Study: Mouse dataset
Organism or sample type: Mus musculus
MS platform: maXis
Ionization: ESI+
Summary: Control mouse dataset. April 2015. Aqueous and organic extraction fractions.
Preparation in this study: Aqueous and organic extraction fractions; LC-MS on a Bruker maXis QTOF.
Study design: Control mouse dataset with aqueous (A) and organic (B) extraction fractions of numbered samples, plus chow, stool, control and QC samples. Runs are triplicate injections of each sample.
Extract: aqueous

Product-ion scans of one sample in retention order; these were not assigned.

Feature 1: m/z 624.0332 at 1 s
x=477.987 y=5, x=540.004 y=12, x=558.016 y=5, x=622.028 y=100

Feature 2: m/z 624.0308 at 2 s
x=477.987 y=5, x=540.005 y=14, x=558.016 y=4, x=622.028 y=100

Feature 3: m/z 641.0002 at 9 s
x=214.994 y=52, x=270.909 y=47, x=324.209 y=46, x=384.896 y=49, x=387.227 y=71, x=403.942 y=45, x=517.977 y=45, x=540.005 y=58, x=602.014 y=100, x=603.029 y=51

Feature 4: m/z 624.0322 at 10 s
x=477.988 y=5, x=540.004 y=12, x=558.014 y=4, x=622.028 y=100

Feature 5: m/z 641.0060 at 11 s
x=197.959 y=39, x=285.037 y=39, x=289.920 y=40, x=295.952 y=44, x=393.981 y=44, x=455.999 y=44, x=485.024 y=47, x=602.014 y=100, x=622.023 y=53, x=641.012 y=41

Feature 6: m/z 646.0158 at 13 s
x=207.956 y=10, x=341.267 y=11, x=346.971 y=10, x=379.132 y=10, x=411.792 y=12, x=500.957 y=10, x=543.078 y=10, x=559.950 y=10, x=602.019 y=12, x=644.005 y=100

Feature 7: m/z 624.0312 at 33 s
x=477.987 y=6, x=540.005 y=11, x=558.016 y=4, x=622.028 y=100

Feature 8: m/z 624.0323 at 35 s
x=477.989 y=5, x=540.006 y=13, x=622.029 y=100

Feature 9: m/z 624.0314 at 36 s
x=477.988 y=5, x=540.004 y=11, x=558.016 y=4, x=622.029 y=100

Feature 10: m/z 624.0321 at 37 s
x=477.987 y=6, x=540.005 y=13, x=558.015 y=5, x=622.029 y=100

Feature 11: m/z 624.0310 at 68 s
x=477.988 y=5, x=540.005 y=13, x=558.014 y=4, x=622.029 y=100

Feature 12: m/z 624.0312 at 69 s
x=477.988 y=6, x=540.004 y=12, x=622.028 y=100

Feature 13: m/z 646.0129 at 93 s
x=311.954 y=12, x=371.981 y=12, x=372.980 y=12, x=460.490 y=13, x=474.197 y=12, x=477.992 y=12, x=588.221 y=12, x=619.013 y=12, x=622.028 y=13, x=644.008 y=100

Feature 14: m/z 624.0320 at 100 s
x=477.988 y=5, x=540.005 y=11, x=558.014 y=5, x=622.028 y=100

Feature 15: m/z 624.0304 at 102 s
x=477.987 y=5, x=540.003 y=10, x=622.029 y=100

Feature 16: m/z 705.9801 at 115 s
x=359.988 y=15, x=418.927 y=14, x=448.124 y=14, x=493.192 y=15, x=602.031 y=15, x=608.133 y=14, x=622.027 y=23, x=644.011 y=100, x=646.018 y=16, x=705.981 y=26

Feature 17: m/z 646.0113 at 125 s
x=339.908 y=12, x=384.659 y=11, x=387.941 y=14, x=395.681 y=13, x=430.060 y=12, x=444.454 y=13, x=600.701 y=13, x=608.227 y=13, x=644.008 y=100, x=646.006 y=14

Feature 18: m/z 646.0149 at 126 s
x=166.072 y=10, x=184.106 y=9, x=270.183 y=10, x=301.891 y=10, x=347.079 y=10, x=355.817 y=10, x=419.876 y=10, x=487.353 y=11, x=635.236 y=10, x=644.008 y=100

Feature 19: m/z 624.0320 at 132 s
x=477.989 y=5, x=540.005 y=13, x=558.013 y=4, x=622.028 y=100

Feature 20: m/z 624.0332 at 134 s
x=477.987 y=4, x=540.004 y=11, x=622.028 y=100

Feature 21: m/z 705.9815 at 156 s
x=228.095 y=18, x=298.079 y=20, x=327.065 y=19, x=485.098 y=18, x=503.102 y=17, x=602.015 y=19, x=644.007 y=100, x=646.010 y=20, x=660.809 y=18, x=705.974 y=38

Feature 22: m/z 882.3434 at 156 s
x=227.105 y=31, x=235.103 y=19, x=284.125 y=23, x=476.196 y=100, x=477.198 y=32, x=648.232 y=17, x=690.279 y=20, x=777.310 y=16, x=778.279 y=17, x=882.347 y=81

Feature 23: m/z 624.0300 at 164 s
x=477.988 y=5, x=540.005 y=11, x=558.015 y=4, x=622.028 y=100

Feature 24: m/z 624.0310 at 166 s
x=477.988 y=5, x=540.004 y=13, x=558.014 y=4, x=622.028 y=100

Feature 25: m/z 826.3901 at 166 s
x=187.107 y=44, x=212.137 y=25, x=240.131 y=74, x=241.082 y=39, x=311.170 y=28, x=330.127 y=97, x=401.165 y=99, x=426.232 y=100, x=569.252 y=27, x=640.285 y=27

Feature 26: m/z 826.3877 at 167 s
x=187.105 y=31, x=240.133 y=100, x=241.080 y=30, x=259.090 y=44, x=330.127 y=99, x=331.138 y=23, x=401.166 y=65, x=426.234 y=41, x=570.266 y=17, x=640.282 y=19

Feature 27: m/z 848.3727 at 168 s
x=175.120 y=14, x=259.085 y=13, x=521.662 y=13, x=582.722 y=15, x=616.777 y=13, x=688.542 y=13, x=691.030 y=13, x=846.028 y=14, x=846.419 y=15, x=848.371 y=100

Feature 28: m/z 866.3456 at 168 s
x=207.115 y=27, x=227.103 y=23, x=342.131 y=18, x=355.158 y=25, x=407.161 y=39, x=460.204 y=100, x=633.246 y=21, x=690.268 y=24, x=761.316 y=20, x=866.339 y=69

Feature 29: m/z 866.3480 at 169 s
x=207.111 y=20, x=227.104 y=16, x=355.156 y=16, x=407.155 y=21, x=460.202 y=100, x=461.206 y=20, x=633.255 y=15, x=761.310 y=31, x=762.314 y=15, x=866.352 y=54

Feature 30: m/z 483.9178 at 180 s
x=129.102 y=100, x=147.112 y=44, x=157.061 y=28, x=187.110 y=50, x=203.060 y=32, x=213.137 y=28, x=234.141 y=62, x=272.088 y=32, x=283.136 y=34, x=333.210 y=28

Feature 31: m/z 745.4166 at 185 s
x=248.118 y=13, x=253.164 y=13, x=355.194 y=10, x=403.291 y=10, x=541.288 y=10, x=622.042 y=16, x=630.135 y=10, x=705.979 y=13, x=717.010 y=11, x=745.415 y=100

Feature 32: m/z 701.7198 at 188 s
x=141.101 y=44, x=169.097 y=55, x=195.075 y=32, x=213.088 y=45, x=240.131 y=75, x=259.087 y=27, x=311.164 y=30, x=342.126 y=100, x=413.163 y=32, x=644.003 y=85

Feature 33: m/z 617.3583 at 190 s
x=253.164 y=16, x=399.237 y=26, x=413.969 y=11, x=455.988 y=12, x=470.312 y=13, x=477.984 y=14, x=540.002 y=40, x=555.361 y=13, x=558.013 y=21, x=617.357 y=100

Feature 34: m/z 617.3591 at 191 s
x=206.969 y=25, x=225.124 y=27, x=333.945 y=19, x=393.965 y=34, x=399.235 y=31, x=455.992 y=25, x=477.982 y=28, x=516.302 y=20, x=540.004 y=68, x=617.357 y=100

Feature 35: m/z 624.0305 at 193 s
x=477.988 y=5, x=540.004 y=12, x=558.016 y=4, x=622.029 y=100

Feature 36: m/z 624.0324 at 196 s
x=477.989 y=4, x=540.005 y=13, x=622.028 y=100

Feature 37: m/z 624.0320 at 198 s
x=540.004 y=12, x=558.014 y=4, x=622.028 y=100

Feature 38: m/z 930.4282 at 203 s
x=159.112 y=26, x=185.091 y=33, x=187.106 y=28, x=205.117 y=100, x=213.091 y=38, x=356.130 y=24, x=454.235 y=25, x=829.698 y=27, x=853.051 y=23, x=862.068 y=27

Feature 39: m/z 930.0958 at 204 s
x=185.091 y=56, x=198.086 y=44, x=205.117 y=100, x=213.086 y=90, x=304.180 y=43, x=326.164 y=59, x=454.224 y=42, x=727.330 y=40, x=825.403 y=40, x=844.387 y=46

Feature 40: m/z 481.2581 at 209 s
x=110.084 y=27, x=127.131 y=18, x=129.102 y=22, x=237.093 y=22, x=272.061 y=18, x=287.853 y=17, x=289.077 y=17, x=299.080 y=17, x=369.182 y=21, x=481.264 y=100

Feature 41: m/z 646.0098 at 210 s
x=136.074 y=22, x=187.115 y=16, x=239.032 y=16, x=404.495 y=15, x=405.404 y=17, x=437.175 y=17, x=463.690 y=15, x=485.225 y=16, x=562.265 y=16, x=644.007 y=100

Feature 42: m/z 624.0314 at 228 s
x=477.987 y=4, x=540.004 y=13, x=622.028 y=100

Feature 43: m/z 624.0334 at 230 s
x=477.988 y=4, x=540.004 y=12, x=622.028 y=100

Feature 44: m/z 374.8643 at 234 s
x=103.053 y=29, x=120.083 y=100, x=130.051 y=19, x=156.078 y=19, x=166.062 y=21, x=185.103 y=41, x=194.130 y=18, x=217.137 y=30, x=235.120 y=30, x=284.132 y=23

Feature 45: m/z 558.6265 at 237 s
x=116.073 y=55, x=129.103 y=56, x=185.103 y=54, x=217.083 y=100, x=237.135 y=74, x=245.078 y=61, x=254.155 y=81, x=262.105 y=54, x=341.180 y=66, x=436.307 y=61

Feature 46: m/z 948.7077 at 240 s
x=159.077 y=17, x=187.073 y=23, x=227.068 y=40, x=245.075 y=26, x=316.112 y=100, x=317.112 y=15, x=387.150 y=60, x=388.154 y=21, x=486.218 y=20, x=686.303 y=16

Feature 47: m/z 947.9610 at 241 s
x=227.065 y=49, x=245.076 y=14, x=286.142 y=12, x=288.120 y=15, x=301.149 y=18, x=316.111 y=100, x=317.115 y=17, x=387.150 y=57, x=486.211 y=21, x=700.338 y=16

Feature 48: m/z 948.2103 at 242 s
x=143.116 y=14, x=169.093 y=12, x=189.086 y=13, x=227.070 y=19, x=245.073 y=20, x=288.116 y=29, x=301.147 y=32, x=316.113 y=100, x=387.148 y=54, x=948.217 y=14

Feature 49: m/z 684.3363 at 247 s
x=120.081 y=18, x=129.099 y=15, x=136.072 y=19, x=159.074 y=12, x=189.083 y=10, x=204.122 y=11, x=540.000 y=11, x=587.309 y=11, x=622.028 y=100, x=623.040 y=13

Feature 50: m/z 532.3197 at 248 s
x=126.051 y=25, x=129.102 y=26, x=156.069 y=20, x=173.130 y=18, x=223.159 y=16, x=285.073 y=100, x=298.096 y=17, x=316.172 y=18, x=431.235 y=29, x=475.779 y=19

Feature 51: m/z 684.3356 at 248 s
x=104.053 y=12, x=136.080 y=9, x=226.117 y=10, x=227.095 y=10, x=340.143 y=8, x=371.182 y=9, x=461.687 y=9, x=622.024 y=100, x=623.025 y=18, x=651.292 y=9

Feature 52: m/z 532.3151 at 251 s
x=129.105 y=21, x=148.059 y=19, x=213.122 y=20, x=241.136 y=18, x=285.075 y=100, x=310.174 y=17, x=336.183 y=17, x=347.005 y=19, x=391.234 y=20, x=488.290 y=20

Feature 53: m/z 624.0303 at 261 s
x=477.987 y=5, x=540.004 y=13, x=558.015 y=4, x=622.028 y=100

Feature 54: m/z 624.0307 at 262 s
x=477.987 y=5, x=540.005 y=13, x=558.016 y=4, x=622.029 y=100

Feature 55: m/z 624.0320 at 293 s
x=393.970 y=4, x=477.988 y=6, x=540.005 y=14, x=558.015 y=4, x=622.029 y=100

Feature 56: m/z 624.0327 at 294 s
x=477.987 y=5, x=540.005 y=14, x=558.014 y=4, x=622.029 y=100

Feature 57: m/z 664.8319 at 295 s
x=120.079 y=24, x=170.121 y=20, x=173.130 y=26, x=177.100 y=24, x=206.089 y=21, x=328.030 y=19, x=396.961 y=20, x=431.026 y=20, x=558.346 y=19, x=622.023 y=100

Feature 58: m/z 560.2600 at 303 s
x=271.059 y=6, x=422.970 y=5, x=445.092 y=6, x=455.167 y=5, x=524.244 y=9, x=525.246 y=6, x=540.234 y=6, x=542.249 y=5, x=558.242 y=17, x=560.261 y=100

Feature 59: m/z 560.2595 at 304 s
x=337.252 y=8, x=506.235 y=13, x=518.225 y=9, x=524.239 y=30, x=525.259 y=8, x=536.228 y=11, x=540.237 y=9, x=554.231 y=15, x=558.245 y=8, x=560.259 y=100

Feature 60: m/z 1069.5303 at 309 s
x=500.212 y=95, x=518.222 y=60, x=536.233 y=55, x=537.221 y=29, x=979.483 y=40, x=980.479 y=29, x=997.479 y=100, x=998.494 y=82, x=1015.490 y=33, x=1016.486 y=27

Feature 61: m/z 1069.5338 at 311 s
x=462.268 y=34, x=500.216 y=57, x=518.218 y=49, x=536.228 y=62, x=538.278 y=60, x=661.249 y=34, x=979.479 y=37, x=997.499 y=100, x=998.487 y=58, x=1031.509 y=39

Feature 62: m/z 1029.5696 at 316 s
x=126.023 y=35, x=462.265 y=52, x=478.261 y=52, x=479.258 y=28, x=480.280 y=98, x=481.281 y=34, x=496.274 y=100, x=497.272 y=38, x=498.284 y=34, x=514.283 y=36

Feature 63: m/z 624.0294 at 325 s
x=477.989 y=5, x=540.005 y=14, x=558.015 y=6, x=622.029 y=100

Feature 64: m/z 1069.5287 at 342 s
x=462.267 y=100, x=500.216 y=86, x=501.220 y=68, x=538.281 y=60, x=554.241 y=69, x=961.469 y=48, x=962.470 y=58, x=1033.519 y=86, x=1051.524 y=71, x=1052.522 y=67

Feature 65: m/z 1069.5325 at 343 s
x=462.264 y=71, x=500.211 y=100, x=501.216 y=42, x=554.243 y=81, x=555.242 y=32, x=961.470 y=34, x=962.466 y=29, x=1016.507 y=29, x=1033.502 y=40, x=1051.522 y=36

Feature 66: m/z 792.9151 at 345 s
x=337.252 y=38, x=462.264 y=100, x=463.266 y=41, x=464.267 y=24, x=480.274 y=17, x=500.213 y=47, x=520.267 y=20, x=536.228 y=17, x=538.280 y=39, x=554.244 y=27

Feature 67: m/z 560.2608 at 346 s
x=337.252 y=12, x=504.218 y=11, x=506.230 y=34, x=507.227 y=13, x=516.179 y=11, x=524.232 y=13, x=554.243 y=36, x=555.241 y=17, x=558.239 y=19, x=560.258 y=100

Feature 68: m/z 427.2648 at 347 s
x=121.031 y=8, x=137.061 y=8, x=141.093 y=8, x=247.149 y=7, x=273.909 y=8, x=288.698 y=8, x=346.086 y=10, x=382.792 y=7, x=411.115 y=8, x=427.264 y=100

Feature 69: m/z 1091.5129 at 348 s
x=462.263 y=21, x=538.188 y=27, x=554.230 y=33, x=560.264 y=57, x=576.212 y=20, x=1073.500 y=19, x=1088.485 y=31, x=1088.983 y=25, x=1089.529 y=18, x=1091.520 y=100

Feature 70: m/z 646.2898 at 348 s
x=462.260 y=6, x=536.228 y=8, x=554.244 y=100, x=555.249 y=49, x=556.246 y=23, x=557.245 y=5, x=560.252 y=9, x=572.263 y=10, x=573.252 y=10, x=644.007 y=15

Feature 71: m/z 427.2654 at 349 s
x=111.043 y=8, x=171.112 y=7, x=175.129 y=8, x=179.059 y=8, x=188.056 y=7, x=194.938 y=7, x=302.058 y=7, x=349.170 y=7, x=356.103 y=7, x=427.265 y=100

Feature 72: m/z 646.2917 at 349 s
x=110.074 y=5, x=462.260 y=6, x=554.244 y=100, x=555.244 y=47, x=556.247 y=19, x=557.248 y=9, x=558.235 y=5, x=559.255 y=4, x=572.259 y=7, x=644.002 y=10

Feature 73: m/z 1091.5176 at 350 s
x=272.110 y=19, x=462.261 y=20, x=462.276 y=16, x=520.176 y=23, x=561.304 y=19, x=574.210 y=18, x=582.252 y=18, x=588.767 y=16, x=1089.262 y=16, x=1091.514 y=100

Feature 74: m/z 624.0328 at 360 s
x=477.988 y=5, x=540.004 y=10, x=622.029 y=100

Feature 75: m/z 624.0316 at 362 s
x=477.987 y=5, x=540.005 y=13, x=558.016 y=4, x=622.028 y=100

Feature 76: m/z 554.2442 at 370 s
x=300.973 y=4, x=377.283 y=4, x=411.163 y=4, x=426.095 y=4, x=508.519 y=4, x=518.220 y=4, x=520.228 y=6, x=536.234 y=19, x=537.241 y=7, x=554.247 y=100

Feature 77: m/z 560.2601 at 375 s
x=294.025 y=16, x=355.828 y=17, x=425.680 y=17, x=506.232 y=34, x=524.237 y=17, x=525.248 y=18, x=536.273 y=16, x=554.240 y=18, x=558.243 y=31, x=560.263 y=100

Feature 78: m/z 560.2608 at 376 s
x=129.102 y=16, x=166.096 y=14, x=334.220 y=18, x=352.114 y=13, x=355.997 y=13, x=506.235 y=20, x=522.229 y=15, x=524.249 y=24, x=558.258 y=20, x=560.262 y=100

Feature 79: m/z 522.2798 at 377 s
x=148.004 y=94, x=395.256 y=14, x=449.057 y=13, x=484.241 y=20, x=486.259 y=100, x=487.262 y=20, x=488.263 y=14, x=504.279 y=46, x=505.278 y=14, x=506.279 y=13

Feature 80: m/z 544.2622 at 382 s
x=234.195 y=20, x=279.218 y=14, x=327.094 y=13, x=337.256 y=20, x=500.205 y=19, x=526.257 y=26, x=536.209 y=15, x=538.255 y=27, x=542.239 y=18, x=544.266 y=100

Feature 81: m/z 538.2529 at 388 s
x=148.004 y=12, x=395.250 y=3, x=415.273 y=3, x=484.248 y=6, x=502.230 y=15, x=503.229 y=6, x=520.239 y=25, x=521.247 y=8, x=536.225 y=4, x=538.249 y=100

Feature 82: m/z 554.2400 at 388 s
x=299.146 y=8, x=349.036 y=6, x=457.345 y=7, x=500.216 y=14, x=518.203 y=7, x=536.237 y=21, x=537.240 y=6, x=538.243 y=23, x=539.242 y=12, x=554.242 y=100

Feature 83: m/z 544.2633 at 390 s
x=213.157 y=8, x=223.999 y=9, x=506.235 y=8, x=508.246 y=12, x=518.216 y=8, x=526.253 y=19, x=526.319 y=12, x=538.251 y=22, x=542.254 y=10, x=544.267 y=100

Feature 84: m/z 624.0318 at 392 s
x=477.987 y=5, x=540.005 y=12, x=622.029 y=100

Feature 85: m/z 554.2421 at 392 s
x=416.471 y=7, x=475.340 y=6, x=476.356 y=6, x=501.761 y=5, x=518.205 y=14, x=518.247 y=7, x=520.234 y=9, x=536.236 y=12, x=537.228 y=9, x=554.244 y=100

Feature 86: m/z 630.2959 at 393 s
x=504.712 y=8, x=520.232 y=11, x=521.227 y=11, x=533.158 y=9, x=538.247 y=100, x=539.258 y=41, x=540.248 y=16, x=556.260 y=49, x=557.264 y=15, x=557.302 y=11

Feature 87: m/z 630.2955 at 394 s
x=213.058 y=10, x=507.232 y=10, x=538.247 y=100, x=539.256 y=41, x=540.248 y=21, x=541.243 y=12, x=544.267 y=17, x=546.740 y=10, x=556.260 y=33, x=557.255 y=18

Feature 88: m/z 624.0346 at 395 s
x=477.989 y=5, x=540.005 y=13, x=558.018 y=4, x=622.029 y=100

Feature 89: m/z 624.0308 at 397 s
x=477.989 y=5, x=540.005 y=13, x=622.029 y=100

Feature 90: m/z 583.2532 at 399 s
x=129.105 y=14, x=297.123 y=100, x=298.126 y=40, x=342.936 y=14, x=420.224 y=11, x=538.246 y=15, x=539.262 y=29, x=540.251 y=21, x=558.013 y=17, x=583.248 y=82

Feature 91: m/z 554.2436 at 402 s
x=135.035 y=11, x=145.098 y=11, x=260.083 y=9, x=302.968 y=8, x=511.198 y=10, x=511.796 y=8, x=518.226 y=8, x=536.237 y=20, x=538.244 y=9, x=554.243 y=100

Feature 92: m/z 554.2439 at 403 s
x=93.044 y=8, x=131.004 y=11, x=376.734 y=8, x=424.724 y=9, x=455.554 y=8, x=510.698 y=9, x=518.222 y=10, x=536.234 y=19, x=537.237 y=9, x=554.242 y=100

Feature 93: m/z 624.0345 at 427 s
x=477.989 y=5, x=540.004 y=13, x=622.028 y=100

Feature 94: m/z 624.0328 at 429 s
x=393.971 y=4, x=477.988 y=5, x=540.005 y=12, x=558.016 y=5, x=622.028 y=100

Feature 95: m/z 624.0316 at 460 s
x=393.970 y=5, x=475.994 y=4, x=477.991 y=5, x=540.004 y=16, x=558.016 y=4, x=622.029 y=100

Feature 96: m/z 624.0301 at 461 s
x=477.988 y=5, x=540.006 y=10, x=622.029 y=100

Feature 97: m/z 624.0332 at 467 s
x=475.992 y=4, x=477.990 y=5, x=540.006 y=12, x=622.029 y=100

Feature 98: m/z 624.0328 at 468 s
x=477.989 y=5, x=540.005 y=12, x=622.029 y=100

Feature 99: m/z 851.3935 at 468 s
x=129.104 y=15, x=136.098 y=5, x=199.181 y=6, x=251.107 y=6, x=300.076 y=5, x=360.176 y=5, x=437.192 y=100, x=438.192 y=39, x=439.195 y=6, x=824.089 y=5

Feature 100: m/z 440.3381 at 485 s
x=109.102 y=16, x=145.045 y=26, x=148.979 y=20, x=161.137 y=20, x=184.074 y=21, x=189.159 y=18, x=203.179 y=14, x=215.178 y=23, x=393.342 y=14, x=440.337 y=100

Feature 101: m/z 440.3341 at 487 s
x=121.098 y=17, x=161.135 y=20, x=162.951 y=21, x=179.049 y=19, x=184.074 y=18, x=203.178 y=21, x=205.202 y=20, x=214.167 y=19, x=319.153 y=17, x=440.336 y=100

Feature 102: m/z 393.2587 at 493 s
x=136.938 y=19, x=144.100 y=32, x=181.933 y=17, x=186.969 y=22, x=221.006 y=16, x=243.922 y=24, x=269.984 y=25, x=297.987 y=27, x=310.988 y=19, x=393.258 y=100

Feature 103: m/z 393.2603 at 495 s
x=149.028 y=10, x=184.071 y=14, x=216.038 y=12, x=232.933 y=11, x=288.104 y=11, x=308.961 y=10, x=309.240 y=10, x=318.002 y=11, x=331.946 y=12, x=393.259 y=100

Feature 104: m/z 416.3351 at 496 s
x=119.083 y=8, x=133.066 y=13, x=144.103 y=18, x=193.928 y=8, x=212.011 y=7, x=227.942 y=9, x=262.980 y=9, x=357.991 y=8, x=414.369 y=8, x=416.334 y=100

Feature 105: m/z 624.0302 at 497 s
x=477.989 y=4, x=540.006 y=12, x=558.012 y=5, x=622.028 y=100

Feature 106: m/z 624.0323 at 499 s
x=477.989 y=5, x=540.006 y=12, x=622.028 y=100

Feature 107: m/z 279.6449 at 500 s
x=112.991 y=37, x=118.919 y=36, x=124.999 y=75, x=133.030 y=33, x=136.928 y=92, x=162.946 y=58, x=181.028 y=39, x=184.071 y=100, x=198.964 y=46, x=240.098 y=44

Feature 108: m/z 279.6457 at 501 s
x=104.104 y=30, x=124.999 y=94, x=135.924 y=26, x=136.932 y=38, x=154.939 y=38, x=162.945 y=49, x=166.061 y=34, x=180.954 y=37, x=181.028 y=27, x=184.072 y=100

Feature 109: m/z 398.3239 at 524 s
x=112.989 y=27, x=115.961 y=25, x=137.135 y=27, x=144.102 y=22, x=167.219 y=19, x=192.951 y=21, x=219.211 y=22, x=237.221 y=22, x=293.180 y=20, x=398.321 y=100

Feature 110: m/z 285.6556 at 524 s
x=104.108 y=33, x=112.989 y=57, x=118.919 y=30, x=136.929 y=84, x=154.942 y=32, x=162.947 y=50, x=180.955 y=38, x=184.074 y=100, x=192.957 y=34, x=210.966 y=41

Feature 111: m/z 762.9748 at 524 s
x=104.107 y=79, x=184.073 y=100, x=185.076 y=19, x=459.248 y=23, x=496.338 y=33, x=510.345 y=19, x=515.310 y=22, x=515.810 y=37, x=518.321 y=76, x=762.982 y=20

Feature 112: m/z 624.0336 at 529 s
x=477.990 y=5, x=540.007 y=12, x=558.018 y=4, x=622.029 y=100

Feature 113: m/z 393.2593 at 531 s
x=136.937 y=19, x=184.084 y=22, x=185.014 y=20, x=189.006 y=21, x=197.006 y=30, x=242.067 y=20, x=277.057 y=25, x=317.178 y=22, x=351.157 y=20, x=393.260 y=100

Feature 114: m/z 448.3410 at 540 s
x=133.106 y=11, x=145.104 y=17, x=147.117 y=15, x=184.074 y=19, x=199.151 y=14, x=264.139 y=10, x=272.045 y=11, x=284.135 y=13, x=405.092 y=12, x=448.340 y=100

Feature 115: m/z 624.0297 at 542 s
x=393.971 y=4, x=477.987 y=6, x=540.005 y=14, x=558.012 y=4, x=622.029 y=100

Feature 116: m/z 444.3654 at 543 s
x=144.105 y=14, x=154.937 y=13, x=192.955 y=19, x=248.914 y=12, x=265.249 y=15, x=310.992 y=12, x=337.214 y=13, x=340.147 y=12, x=385.299 y=13, x=444.369 y=100

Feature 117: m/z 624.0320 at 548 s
x=477.988 y=5, x=540.005 y=14, x=558.018 y=4, x=622.029 y=100

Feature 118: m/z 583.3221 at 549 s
x=125.131 y=15, x=155.008 y=100, x=170.989 y=15, x=184.073 y=48, x=292.880 y=13, x=341.301 y=40, x=384.737 y=15, x=404.127 y=14, x=422.296 y=14, x=489.135 y=14
